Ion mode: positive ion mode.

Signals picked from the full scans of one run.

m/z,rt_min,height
839.498,47.31,2.4e4
279.159,47.31,1.2e4
810.433,47.31,7.8e3
658.541,47.31,6.1e3
235.182,47.38,1.7e4
376.042,47.41,2.3e4
768.562,47.41,1.4e4
266.232,47.45,1.5e4
1100.713,47.45,1.1e4
610.268,47.48,6.7e3
589.483,47.51,8.6e3
236.184,47.55,4.1e4
379.038,47.55,3.5e4
698.448,47.55,1.2e4
784.575,47.55,1.1e4
142.097,47.55,9.1e3
188.019,47.58,6.3e3
1218.774,47.61,9.8e3
676.455,47.64,1.1e4
1215.787,47.64,9.7e3
567.420,47.68,7.5e3
391.285,47.68,7.5e3
143.118,47.68,5.8e3
188.017,47.68,4.3e3
379.038,47.71,3.7e4
1184.167,47.71,1.5e4
394.324,47.71,1.1e4
249.181,47.71,9.2e3
1118.660,47.71,5.3e3
765.502,47.74,2.0e4
765.519,47.74,1.6e4
782.536,47.74,1.6e4
1200.768,47.74,1.4e4
786.465,47.74,1.2e4
605.249,47.74,1.0e4
787.605,47.74,9.0e3
766.967,47.74,8.0e3
405.754,47.74,6.5e3
758.490,47.74,5.8e3
782.600,47.74,5.1e3
